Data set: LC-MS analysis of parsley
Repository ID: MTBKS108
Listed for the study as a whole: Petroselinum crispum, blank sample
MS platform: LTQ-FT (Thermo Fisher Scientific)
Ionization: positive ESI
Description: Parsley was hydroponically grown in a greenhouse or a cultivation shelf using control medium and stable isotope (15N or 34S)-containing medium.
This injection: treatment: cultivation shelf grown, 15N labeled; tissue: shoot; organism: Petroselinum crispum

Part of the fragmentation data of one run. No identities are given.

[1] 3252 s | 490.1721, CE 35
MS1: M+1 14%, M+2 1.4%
ms2 <- data.frame(productMz = c(478.5067, 471.3285, 447.1114, 472.5760, 427.0362, 265.3120, 317.2392, 453.1898, 473.4168, 169.8563, 177.0515, 462.4968, 285.2082, 446.3082, 378.2137, 420.2046, 475.4901, 390.3421, 143.0361),
  relInt = c(100, 90, 68, 60, 46, 32, 32, 31, 27, 25, 24, 22, 22, 22, 20, 19, 16, 14, 14))

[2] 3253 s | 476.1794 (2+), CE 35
ms2 <- data.frame(productMz = c(458.2813, 272.2412, 432.3690, 457.3992, 440.4574, 315.0486, 439.5509, 391.5105, 379.4019, 287.1821, 271.1480, 311.2976, 367.0547, 341.0358, 410.5525, 388.2641, 815.2398),
  relInt = c(100, 71, 47, 47, 34, 33, 25, 24, 23, 18, 18, 16, 15, 14, 14, 11, 10))

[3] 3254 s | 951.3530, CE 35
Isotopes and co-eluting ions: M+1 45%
ms2 <- data.frame(productMz = c(933.4013, 519.2507, 932.7907, 934.2289, 891.9123, 271.2801),
  relInt = c(100, 33, 32, 5, 5, 4))

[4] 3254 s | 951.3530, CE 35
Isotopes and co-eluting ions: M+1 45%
ms2 <- data.frame(productMz = c(933.3066, 519.1640, 934.3696, 271.2411, 520.1691, 685.5521, 915.3337),
  relInt = c(100, 69, 17, 6, 5, 4, 3))

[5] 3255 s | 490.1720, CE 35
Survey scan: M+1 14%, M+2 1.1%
ms2 <- data.frame(productMz = c(472.2906, 471.4873, 339.3116, 454.0161, 290.0493, 145.0806, 435.5035, 445.4467, 423.3687, 201.0512, 275.1762, 387.1430, 475.2186, 460.4080, 369.1422),
  relInt = c(100, 69, 27, 25, 23, 20, 20, 19, 15, 15, 12, 12, 12, 11, 11))

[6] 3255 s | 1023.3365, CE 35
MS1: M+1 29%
ms2 <- data.frame(productMz = c(519.2283, 977.2781, 775.3107, 729.3959, 940.8658, 959.2092, 975.9962, 903.0006, 433.2959, 816.2767, 891.3899, 941.6128, 567.4158, 948.3085, 958.0251),
  relInt = c(100, 75, 9, 9, 8, 8, 5, 5, 5, 5, 4, 4, 4, 4, 3))

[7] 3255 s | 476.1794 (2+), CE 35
ms2 <- data.frame(productMz = c(457.4426, 458.4986, 432.5508, 272.2633, 402.3599, 332.5759, 416.4860, 270.8321, 315.4953, 413.0640, 337.5341, 636.5305, 442.1889, 189.1628, 418.1144, 292.1122, 165.1167, 210.0322),
  relInt = c(100, 41, 35, 34, 34, 31, 28, 25, 24, 22, 22, 20, 19, 17, 17, 16, 14, 14))

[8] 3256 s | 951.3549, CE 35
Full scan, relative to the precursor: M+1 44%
ms2 <- data.frame(productMz = c(933.2427, 519.2311, 270.9722, 767.3634, 379.2469, 915.3991),
  relInt = c(100, 31, 7, 5, 4, 3))

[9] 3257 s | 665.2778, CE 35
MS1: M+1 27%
ms2 <- data.frame(productMz = c(541.2421, 540.3156, 647.3800, 633.2432, 509.2411, 646.4725, 285.1538, 615.2698, 533.1021),
  relInt = c(100, 23, 20, 12, 11, 9, 9, 6, 4))

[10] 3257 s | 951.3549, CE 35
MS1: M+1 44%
ms2 <- data.frame(productMz = c(933.2605, 519.2130, 934.2317, 271.1789, 520.2183, 685.2361),
  relInt = c(100, 39, 14, 7, 4, 4))

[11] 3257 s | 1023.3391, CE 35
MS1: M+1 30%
ms2 <- data.frame(productMz = c(977.1646, 519.1506, 729.1711, 959.1011, 1005.3553, 976.0718, 860.4940, 977.7812, 654.9017, 711.5016, 987.2853, 313.2469, 891.9827, 643.6774, 677.1573, 627.1151, 727.2986, 941.0830, 520.2505, 932.0178),
  relInt = c(100, 90, 17, 13, 10, 8, 8, 6, 5, 5, 5, 5, 5, 5, 5, 4, 4, 4, 4, 3))

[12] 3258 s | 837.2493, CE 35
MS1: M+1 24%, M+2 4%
ms2 <- data.frame(productMz = c(549.1485, 301.1462, 463.1252, 286.1239, 589.1900, 258.1752, 751.1573, 819.2822, 505.1888),
  relInt = c(100, 92, 13, 13, 9, 6, 5, 5, 4))

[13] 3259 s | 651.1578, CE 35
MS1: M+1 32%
ms2 <- data.frame(productMz = c(271.0880, 519.2533, 565.1767, 433.1998, 475.1818),
  relInt = c(100, 65, 5, 5, 4))

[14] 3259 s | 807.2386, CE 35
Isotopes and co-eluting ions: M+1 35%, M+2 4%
ms2 <- data.frame(productMz = c(271.0818, 519.1065, 559.3141, 433.1539, 789.3942, 541.2814),
  relInt = c(100, 97, 18, 5, 4, 3))

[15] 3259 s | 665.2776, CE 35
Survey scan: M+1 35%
ms2 <- data.frame(productMz = c(541.2199, 540.4399, 647.2972, 633.2344, 509.2457, 646.4706, 615.3709, 632.2939),
  relInt = c(100, 26, 21, 10, 9, 7, 5, 4))

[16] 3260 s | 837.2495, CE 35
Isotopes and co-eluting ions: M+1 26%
ms2 <- data.frame(productMz = c(549.1458, 301.0958, 286.1382, 463.1885, 589.2305, 258.1575, 819.2521, 505.2549, 751.2955),
  relInt = c(100, 94, 12, 11, 8, 5, 4, 3, 3))

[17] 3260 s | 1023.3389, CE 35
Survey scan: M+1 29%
ms2 <- data.frame(productMz = c(519.2080, 977.3998, 433.1528, 1006.8972, 729.4486, 311.3321, 995.2709, 976.7975, 941.3220, 959.3203, 827.8956, 875.2384, 905.2881, 520.1922, 501.3419, 705.1594, 818.3187, 998.2063, 590.3093, 775.3860, 833.3330),
  relInt = c(100, 89, 9, 9, 8, 7, 5, 5, 5, 5, 5, 5, 4, 4, 4, 4, 3, 3, 3, 3, 3))

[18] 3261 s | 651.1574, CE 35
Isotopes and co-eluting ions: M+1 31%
ms2 <- data.frame(productMz = c(271.0817, 519.1357, 565.1796, 433.2031, 475.2206),
  relInt = c(100, 63, 6, 5, 3))

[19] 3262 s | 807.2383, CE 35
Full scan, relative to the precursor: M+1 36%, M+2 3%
ms2 <- data.frame(productMz = c(271.0806, 519.1298, 559.3162, 789.1155, 433.1515),
  relInt = c(100, 97, 16, 5, 4))

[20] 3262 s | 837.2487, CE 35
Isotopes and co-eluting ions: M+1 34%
ms2 <- data.frame(productMz = c(301.1173, 549.1671, 286.1665, 463.1682, 589.3841, 258.0933, 505.1910, 819.4322, 751.2328),
  relInt = c(100, 96, 11, 10, 8, 6, 5, 4, 4))

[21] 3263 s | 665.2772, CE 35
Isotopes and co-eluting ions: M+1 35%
ms2 <- data.frame(productMz = c(541.2065, 542.1678, 647.2348, 648.3184, 633.1821, 615.2397, 616.3425, 634.2632, 509.2029),
  relInt = c(100, 55, 45, 30, 22, 16, 15, 13, 7))

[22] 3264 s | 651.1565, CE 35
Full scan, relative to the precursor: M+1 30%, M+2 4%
ms2 <- data.frame(productMz = c(271.1264, 519.1921, 565.2038, 433.2075, 475.2176),
  relInt = c(100, 65, 6, 5, 4))

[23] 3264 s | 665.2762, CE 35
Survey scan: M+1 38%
ms2 <- data.frame(productMz = c(541.1865, 542.1672, 647.1840, 648.3906, 615.2905, 616.4150, 633.2384, 634.3618, 509.3198, 510.2709),
  relInt = c(100, 60, 56, 47, 21, 20, 19, 14, 7, 5))

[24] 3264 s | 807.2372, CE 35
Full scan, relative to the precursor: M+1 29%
ms2 <- data.frame(productMz = c(519.1412, 271.1635, 559.3385, 433.0880, 789.2388, 313.2291, 541.2502),
  relInt = c(100, 92, 13, 4, 4, 4, 3))

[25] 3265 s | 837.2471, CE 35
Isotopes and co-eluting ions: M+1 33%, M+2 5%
ms2 <- data.frame(productMz = c(549.1626, 301.1231, 463.0801, 550.2379, 286.1276, 589.3242, 302.2311, 258.0631, 505.1997, 819.3339),
  relInt = c(100, 84, 9, 9, 9, 7, 6, 5, 4, 3))

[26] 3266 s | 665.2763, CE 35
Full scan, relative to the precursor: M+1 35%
ms2 <- data.frame(productMz = c(541.1512, 647.2137, 542.2558, 648.3289, 615.2341, 633.2680, 616.2800, 634.2975, 509.2876, 510.3152, 629.3284, 511.2328),
  relInt = c(100, 72, 55, 43, 26, 25, 20, 16, 7, 7, 3, 3))

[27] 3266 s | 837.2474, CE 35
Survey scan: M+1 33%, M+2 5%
ms2 <- data.frame(productMz = c(549.1819, 301.1131, 463.1304, 550.2574, 286.1147, 589.3459, 302.1644, 505.2105, 258.1336, 819.1999),
  relInt = c(100, 81, 10, 10, 8, 7, 5, 5, 3, 3))

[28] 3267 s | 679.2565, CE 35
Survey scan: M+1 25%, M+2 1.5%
ms2 <- data.frame(productMz = c(647.3770, 646.4162, 661.3606),
  relInt = c(100, 11, 4))

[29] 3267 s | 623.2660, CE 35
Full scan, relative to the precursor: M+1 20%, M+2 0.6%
ms2 <- data.frame(productMz = c(605.3216, 275.1589, 319.2322, 587.3380, 317.2091, 301.1844, 604.4900, 229.1120, 257.1190, 260.2603, 244.1664, 305.2217, 245.2388, 561.4466, 211.0955, 227.1643, 586.4221, 285.2572, 199.1430, 283.2689, 213.1683, 289.3100, 274.1538, 318.1588, 209.1821, 457.2818, 451.3346, 239.2555, 197.1586, 306.2310, 198.0927, 230.1484),
  relInt = c(100, 69, 41, 35, 33, 28, 22, 21, 20, 16, 15, 10, 8, 7, 7, 6, 6, 6, 6, 6, 5, 5, 5, 4, 4, 4, 4, 4, 4, 4, 3, 3))

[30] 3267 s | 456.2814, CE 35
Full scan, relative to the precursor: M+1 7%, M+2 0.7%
ms2 <- data.frame(productMz = c(383.0912, 438.2666, 439.2878, 427.4965, 384.3119, 430.4972, 439.9789, 392.3142, 232.1346, 397.9202, 419.3795, 277.1489, 441.2569),
  relInt = c(100, 90, 78, 45, 45, 38, 31, 28, 28, 26, 26, 24, 17))

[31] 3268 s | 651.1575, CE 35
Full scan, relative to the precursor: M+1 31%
ms2 <- data.frame(productMz = c(271.1608, 519.1760, 520.1886, 272.1251, 565.1210, 433.1284, 475.1898),
  relInt = c(100, 64, 15, 15, 7, 4, 3))

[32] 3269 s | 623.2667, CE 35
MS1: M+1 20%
ms2 <- data.frame(productMz = c(605.2896, 275.2250, 319.1578, 317.2084, 587.4518, 301.2813, 257.1935, 229.1683, 260.2238, 244.2102, 604.2923, 305.2029, 274.3067, 227.1799, 199.0549, 197.0667, 561.3690, 586.5996, 245.2191, 211.1499, 283.1120, 213.2020, 285.2331, 289.2071, 318.3519, 239.1441, 198.1642, 271.2546),
  relInt = c(100, 67, 40, 32, 30, 24, 20, 19, 19, 17, 16, 10, 8, 8, 7, 7, 6, 6, 6, 6, 5, 5, 5, 4, 4, 4, 3, 3))

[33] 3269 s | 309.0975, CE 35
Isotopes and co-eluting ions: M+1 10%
ms2 <- data.frame(productMz = c(146.9017, 291.1266, 165.0388),
  relInt = c(100, 41, 5))

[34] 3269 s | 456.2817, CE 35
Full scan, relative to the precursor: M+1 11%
ms2 <- data.frame(productMz = c(441.3846, 410.8978, 412.1983, 432.3723, 266.2659, 146.8960, 312.3380, 391.1965, 427.1522, 428.2444, 429.6512, 437.4494, 305.2945),
  relInt = c(100, 93, 75, 62, 46, 44, 44, 38, 36, 36, 32, 28, 23))

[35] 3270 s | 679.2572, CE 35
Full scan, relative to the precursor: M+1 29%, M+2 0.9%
ms2 <- data.frame(productMz = c(647.1894, 661.2892),
  relInt = c(100, 4))

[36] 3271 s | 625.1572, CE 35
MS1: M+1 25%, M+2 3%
ms2 <- data.frame(productMz = c(606.2959, 276.1582, 275.1855, 607.3435, 588.3784, 339.1608, 319.1468, 320.1319, 317.2041, 287.2271, 318.2755, 230.1697, 229.0918, 260.2318, 301.2697, 302.3124, 177.0872, 245.2290, 258.2282, 261.2791, 589.4449, 257.2050, 329.2256, 244.2336, 199.1581, 212.0955, 213.0826, 321.1308, 285.2977, 197.1104, 562.3844, 284.2927, 198.0636, 581.4803, 211.1502, 246.2134),
  relInt = c(100, 42, 41, 31, 28, 27, 26, 25, 20, 20, 20, 16, 13, 12, 12, 12, 12, 10, 10, 10, 9, 9, 8, 7, 6, 6, 5, 5, 5, 4, 4, 4, 4, 3, 3, 3))

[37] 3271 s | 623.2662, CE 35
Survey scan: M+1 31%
ms2 <- data.frame(productMz = c(605.3854, 275.2821, 319.1876, 317.2166, 587.3471, 301.0797, 257.1226, 604.3201, 229.1799, 260.2534, 244.2307, 305.2071, 213.1231, 285.2185, 245.2164, 211.1120, 199.1562, 227.1776, 197.2072, 283.2364, 230.2064, 586.4907, 561.5018, 198.1080, 289.2393),
  relInt = c(100, 66, 44, 40, 31, 28, 22, 20, 20, 18, 16, 13, 8, 8, 7, 7, 7, 7, 7, 7, 5, 5, 4, 4, 4))

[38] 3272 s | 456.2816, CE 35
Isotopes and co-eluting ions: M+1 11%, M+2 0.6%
ms2 <- data.frame(productMz = c(437.9224, 428.2735, 438.5379, 293.1392, 413.2694, 415.0622, 429.3734, 411.8174, 211.9763, 254.1771, 385.2898, 398.9229, 421.3120, 426.3167, 145.1273, 300.2621, 407.2841),
  relInt = c(100, 69, 61, 47, 45, 39, 39, 37, 36, 31, 30, 28, 28, 28, 28, 25, 25))

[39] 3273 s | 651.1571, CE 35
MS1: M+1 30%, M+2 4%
ms2 <- data.frame(productMz = c(271.0839, 519.1873, 520.2333, 272.1293, 565.1251, 433.1635, 475.1342),
  relInt = c(100, 69, 9, 8, 6, 4, 4))

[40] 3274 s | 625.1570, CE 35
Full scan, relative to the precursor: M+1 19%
ms2 <- data.frame(productMz = c(606.3420, 275.1479, 276.2437, 320.1535, 588.2951, 319.1606, 607.2508, 287.1353, 317.1673, 339.2015, 318.1829, 229.1738, 245.1703, 260.1634, 261.1701, 302.2401, 230.1773, 301.1201, 244.1024, 257.2761, 589.4454, 258.1380, 177.0805, 199.1530, 286.1918, 212.1820, 277.2786, 329.1353, 211.0794, 213.1736, 581.5289, 321.2198, 200.1311, 246.2152, 306.2580, 289.1613),
  relInt = c(100, 49, 42, 39, 36, 35, 34, 23, 21, 19, 19, 19, 17, 15, 14, 14, 13, 11, 11, 11, 10, 9, 8, 8, 8, 7, 7, 6, 6, 6, 5, 5, 5, 5, 5, 4))
